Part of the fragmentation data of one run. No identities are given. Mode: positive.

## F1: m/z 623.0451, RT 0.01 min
331.953: 73
351.958: 59
393.970: 183
413.978: 129
415.972: 118
455.988: 203
457.987: 48
475.993: 196
477.990: 334
540.006: 1000
541.009: 127
558.017: 288

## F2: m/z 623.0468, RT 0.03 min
331.956: 78
351.963: 56
393.971: 181
413.981: 99
415.974: 123
455.989: 134
457.984: 52
475.995: 193
477.991: 389
540.007: 1000
541.008: 119
558.017: 313
559.017: 44

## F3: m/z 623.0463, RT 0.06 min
331.955: 78
351.960: 62
353.956: 50
393.972: 169
413.977: 126
415.973: 133
455.989: 161
457.986: 65
475.995: 196
477.990: 362
478.988: 49
540.006: 1000
541.010: 110
558.017: 302

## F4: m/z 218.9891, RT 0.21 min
82.984: 156
84.960: 295
98.978: 173
108.963: 663
109.964: 178
110.962: 177
116.988: 175
126.974: 488
135.000: 184
144.984: 461
162.995: 1000
163.996: 223
164.993: 159
190.991: 189

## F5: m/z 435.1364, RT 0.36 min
154.049: 866
228.058: 384
273.077: 498
294.083: 362
354.098: 1000

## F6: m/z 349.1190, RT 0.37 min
136.040: 104
187.059: 1000

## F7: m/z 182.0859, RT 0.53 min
55.935: 73
56.944: 49
65.039: 87
77.040: 198
91.055: 1000
92.059: 61
95.050: 224
105.046: 98
107.050: 303
118.067: 44
119.050: 110
123.044: 108
136.078: 62

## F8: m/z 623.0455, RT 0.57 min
331.955: 76
351.958: 69
393.972: 167
413.976: 97
415.974: 130
455.987: 166
475.994: 173
477.991: 373
478.986: 50
540.007: 1000
541.007: 122
558.018: 304

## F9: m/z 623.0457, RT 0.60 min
331.955: 94
351.960: 59
393.971: 171
413.977: 111
415.975: 115
455.990: 169
457.989: 55
475.993: 185
477.990: 389
478.989: 52
540.007: 1000
541.009: 140
558.018: 298

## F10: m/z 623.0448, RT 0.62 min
289.944: 57
331.955: 84
351.960: 59
393.971: 185
413.976: 125
415.971: 135
455.988: 184
457.982: 48
475.995: 188
477.990: 354
478.990: 44
540.007: 1000
541.010: 132
558.016: 304

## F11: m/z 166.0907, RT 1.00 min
77.040: 184
79.055: 109
84.961: 158
91.055: 292
93.071: 71
95.050: 96
102.049: 50
103.055: 1000
104.058: 55
105.046: 92
120.081: 313

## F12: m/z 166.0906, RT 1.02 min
77.039: 285
79.055: 94
84.960: 80
91.055: 200
95.050: 118
102.046: 48
103.055: 1000
104.059: 84
105.048: 55
118.066: 45
120.081: 336
121.084: 53

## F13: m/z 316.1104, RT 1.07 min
85.028: 121
108.045: 284
109.028: 42
134.063: 41
135.032: 49
136.039: 1000
137.043: 49
146.023: 53
154.050: 340
178.049: 82
190.049: 43

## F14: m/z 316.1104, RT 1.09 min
69.035: 62
85.030: 157
92.051: 59
108.044: 169
109.029: 53
110.061: 87
136.040: 1000
137.042: 74
154.050: 239
178.051: 63

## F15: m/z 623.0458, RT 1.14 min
289.946: 53
331.954: 77
351.959: 73
393.971: 190
413.976: 108
415.974: 118
455.987: 208
475.996: 201
477.989: 384
540.007: 1000
541.006: 139
558.018: 292
559.015: 48

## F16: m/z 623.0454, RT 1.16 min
289.945: 55
331.956: 64
351.960: 49
393.972: 164
413.975: 103
415.972: 121
455.988: 186
475.992: 193
477.988: 339
540.005: 1000
541.008: 135
558.015: 292

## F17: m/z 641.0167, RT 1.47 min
288.924: 739
602.017: 1000

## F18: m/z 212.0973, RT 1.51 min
80.051: 117
84.961: 270
91.055: 179
93.070: 96
103.055: 251
105.060: 213
108.047: 129
118.066: 113
120.082: 1000
133.052: 166
134.023: 120
135.031: 148
148.077: 582
176.072: 240

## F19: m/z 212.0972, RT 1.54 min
84.961: 333
92.050: 280
103.055: 201
104.050: 133
105.061: 262
117.057: 156
120.045: 207
120.081: 1000
130.065: 173
132.081: 173
133.052: 273
135.031: 224
148.076: 569
176.071: 448

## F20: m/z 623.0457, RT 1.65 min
289.945: 60
331.955: 75
351.961: 56
393.971: 161
413.976: 98
415.974: 98
455.988: 143
457.983: 71
475.995: 192
477.990: 302
478.993: 55
540.006: 1000
541.010: 162
558.017: 301

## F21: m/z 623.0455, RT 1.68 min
331.955: 68
351.963: 64
393.971: 268
395.969: 46
413.977: 116
415.971: 127
455.989: 171
457.981: 65
475.993: 190
477.989: 371
478.988: 46
540.006: 1000
541.008: 137
558.017: 317

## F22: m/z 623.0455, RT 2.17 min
289.944: 53
331.954: 68
351.959: 55
353.959: 48
393.971: 151
413.979: 73
415.974: 105
455.990: 143
457.987: 41
475.994: 174
477.991: 372
540.006: 1000
541.009: 125
558.016: 287

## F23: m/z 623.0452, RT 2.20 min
289.944: 54
331.954: 63
351.962: 58
393.972: 184
413.975: 142
415.973: 138
455.988: 163
457.984: 53
475.993: 195
477.990: 371
478.995: 48
540.007: 1000
541.008: 91
558.018: 338

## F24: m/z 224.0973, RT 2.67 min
79.042: 382
80.050: 79
91.056: 111
106.067: 85
107.037: 230
115.054: 86
117.059: 169
132.081: 204
135.032: 1000
146.058: 90
153.043: 388
160.078: 106
172.037: 107
173.047: 65

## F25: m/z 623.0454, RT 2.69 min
289.943: 56
331.956: 86
351.961: 76
393.972: 173
395.971: 47
413.979: 110
415.974: 113
455.988: 147
457.989: 52
475.996: 238
477.989: 418
540.006: 1000
541.010: 92
558.017: 324

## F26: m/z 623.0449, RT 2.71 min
291.940: 45
331.956: 51
351.962: 63
353.958: 44
393.971: 184
413.977: 103
415.972: 118
455.989: 161
457.982: 51
475.993: 191
477.989: 352
540.006: 1000
541.009: 112
558.017: 285

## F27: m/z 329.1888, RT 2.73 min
196.046: 46
209.070: 58
224.037: 67
249.068: 306
250.075: 46
252.065: 45
265.061: 356
293.056: 1000
294.059: 177
311.066: 343
312.078: 98

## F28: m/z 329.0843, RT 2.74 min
196.040: 72
209.072: 87
221.074: 49
224.034: 60
237.069: 70
249.067: 314
250.068: 64
265.063: 361
266.065: 55
293.056: 1000
294.059: 233
311.066: 229
312.071: 47

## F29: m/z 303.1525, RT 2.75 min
106.066: 69
124.076: 139
134.061: 1000
135.062: 75
152.071: 513

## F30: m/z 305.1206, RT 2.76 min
124.076: 131
134.061: 1000
135.063: 55
152.071: 359
153.074: 44

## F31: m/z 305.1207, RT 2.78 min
124.077: 130
134.061: 1000
135.064: 41
152.072: 515
153.075: 94
194.010: 55

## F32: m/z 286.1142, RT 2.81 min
208.079: 398
209.085: 199
210.091: 88
212.019: 64
222.094: 72
224.108: 358
225.113: 91
236.073: 165
237.079: 200
240.104: 225
242.091: 72
268.097: 1000
269.101: 306
270.110: 75

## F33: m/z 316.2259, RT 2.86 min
84.960: 119
110.070: 70
179.062: 178
195.057: 135
207.057: 69
223.049: 115
224.039: 65
235.052: 534
236.053: 85
251.049: 360
253.058: 101
279.041: 1000
280.040: 195
297.049: 270

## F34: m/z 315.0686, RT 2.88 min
167.061: 48
179.060: 141
195.056: 224
207.056: 136
223.050: 190
235.053: 469
251.046: 396
252.048: 144
253.062: 55
269.057: 52
279.040: 1000
280.045: 170
297.052: 205
298.060: 43

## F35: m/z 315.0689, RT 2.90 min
101.061: 72
108.044: 61
179.063: 134
195.056: 151
207.056: 127
223.051: 162
225.100: 66
235.050: 581
236.052: 60
251.044: 262
253.065: 61
279.041: 1000
280.043: 205
297.049: 168

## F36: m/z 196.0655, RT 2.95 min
80.050: 738
81.054: 55
108.045: 1000
109.049: 76
136.040: 359
178.050: 58

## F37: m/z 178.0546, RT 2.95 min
80.050: 1000
81.034: 112
81.053: 105
108.045: 414
130.982: 62
136.039: 74
150.056: 107

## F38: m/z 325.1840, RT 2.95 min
82.066: 60
83.050: 60
101.061: 70
107.061: 150
108.047: 43
189.103: 223
190.105: 48
207.113: 1000
208.117: 89
225.126: 54

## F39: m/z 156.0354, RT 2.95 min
56.966: 167
80.050: 881
81.055: 132
88.995: 66
108.045: 1000
109.047: 113
122.059: 108
136.041: 119
137.024: 68
150.055: 369

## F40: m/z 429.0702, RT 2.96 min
178.050: 164
190.020: 423
208.029: 849
217.033: 108
226.039: 1000
234.009: 141
239.029: 105
244.053: 175
252.019: 151
270.031: 138
367.060: 156
385.070: 347
397.040: 156
403.082: 121

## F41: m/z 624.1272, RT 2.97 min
270.029: 52
385.072: 147
403.082: 79
429.061: 79
447.072: 111
540.007: 92
622.029: 1000

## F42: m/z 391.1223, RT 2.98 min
108.045: 54
136.040: 476
152.071: 47
178.051: 1000
179.053: 111
196.061: 718
197.064: 66

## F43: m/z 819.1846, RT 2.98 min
385.072: 164
403.082: 149
429.061: 524
430.064: 125
447.071: 1000
448.075: 238

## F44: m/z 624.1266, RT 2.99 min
270.030: 48
385.071: 150
403.081: 73
429.060: 61
447.071: 79
540.006: 112
622.029: 1000

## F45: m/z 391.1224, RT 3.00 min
108.045: 58
136.040: 494
137.043: 40
152.072: 45
178.051: 1000
179.054: 100
196.061: 650
197.064: 69

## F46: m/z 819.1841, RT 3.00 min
385.071: 142
403.083: 121
429.061: 519
430.064: 110
447.071: 1000
448.075: 165

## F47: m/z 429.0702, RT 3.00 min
178.051: 193
190.018: 169
196.061: 264
208.028: 320
226.039: 488
234.009: 317
252.019: 417
270.031: 558
288.041: 158
359.091: 194
367.060: 168
385.071: 1000
386.077: 219
403.083: 507

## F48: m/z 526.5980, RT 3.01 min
152.075: 80
178.052: 206
196.061: 1000
197.066: 148
236.057: 80
242.035: 77
252.025: 260
262.039: 111
332.036: 543
445.032: 152
467.011: 150
468.013: 86
485.014: 413
486.028: 114

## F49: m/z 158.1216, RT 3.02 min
56.966: 299
68.047: 60
70.066: 48
80.050: 1000
82.066: 45
96.047: 46
106.029: 98
108.044: 99
114.056: 51
115.054: 47
116.059: 53
122.060: 61
143.073: 149
150.053: 100

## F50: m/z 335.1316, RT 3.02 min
122.060: 171
136.043: 223
136.076: 331
164.072: 204
182.080: 232
212.072: 310
240.064: 174
244.082: 138
299.104: 595
300.087: 1000
301.092: 174
317.114: 792
318.102: 402
335.127: 135

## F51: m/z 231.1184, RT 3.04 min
103.058: 50
115.054: 71
118.067: 60
130.066: 215
142.068: 57
143.074: 1000
144.079: 62
154.067: 50
156.081: 177
157.089: 58
158.097: 423
159.099: 63
167.076: 128
168.081: 304

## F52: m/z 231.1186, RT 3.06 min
118.065: 110
130.067: 281
141.074: 41
142.065: 80
143.074: 1000
144.077: 138
146.065: 52
154.067: 160
156.084: 199
157.090: 158
158.098: 578
159.100: 83
167.075: 103
168.082: 253

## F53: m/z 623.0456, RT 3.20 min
289.947: 46
331.956: 112
351.961: 78
393.972: 169
395.968: 55
413.980: 102
415.972: 112
455.988: 143
457.982: 62
475.996: 235
477.989: 373
540.006: 1000
541.007: 122
558.017: 307

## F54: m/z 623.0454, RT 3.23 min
289.946: 51
331.957: 86
333.950: 50
351.962: 53
393.971: 192
413.979: 117
415.973: 90
455.990: 165
475.995: 174
477.989: 419
540.006: 1000
541.010: 125
558.016: 316

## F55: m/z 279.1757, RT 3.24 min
84.960: 63
92.050: 482
95.061: 80
103.055: 90
107.058: 70
108.045: 638
120.082: 421
122.073: 181
124.087: 1000
125.076: 74
156.013: 95
186.035: 161
204.043: 181
213.117: 145

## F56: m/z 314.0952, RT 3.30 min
92.052: 66
120.046: 363
148.040: 1000
149.041: 93
166.050: 533
167.052: 44
184.006: 73
186.022: 69
202.017: 77
220.028: 44
242.920: 46
248.025: 46
250.077: 47
296.091: 57

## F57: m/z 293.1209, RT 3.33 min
136.040: 50
174.059: 45
214.083: 47
215.083: 54
230.081: 43
232.101: 71
258.076: 1000
259.080: 108
275.100: 185
276.085: 60

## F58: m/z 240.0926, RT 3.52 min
79.042: 119
84.962: 118
91.054: 117
106.064: 524
106.855: 55
107.038: 149
119.090: 89
134.061: 302
135.032: 704
136.036: 68
150.064: 76
162.056: 1000
163.062: 74
180.068: 113

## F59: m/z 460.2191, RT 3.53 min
83.086: 41
86.096: 40
126.090: 45
239.082: 42
281.092: 73
299.103: 1000
300.105: 189
317.114: 766
318.116: 83

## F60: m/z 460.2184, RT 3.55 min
83.085: 49
126.089: 63
281.092: 84
299.103: 1000
300.107: 273
317.114: 707
318.116: 204

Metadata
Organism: Homo sapiens
MS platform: maXis
Preparation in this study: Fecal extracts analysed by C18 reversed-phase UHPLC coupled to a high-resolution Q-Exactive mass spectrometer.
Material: feces
Clinical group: ulcerative colitis
Dataset: IBD Severity Part 2 Human Samples
Accession: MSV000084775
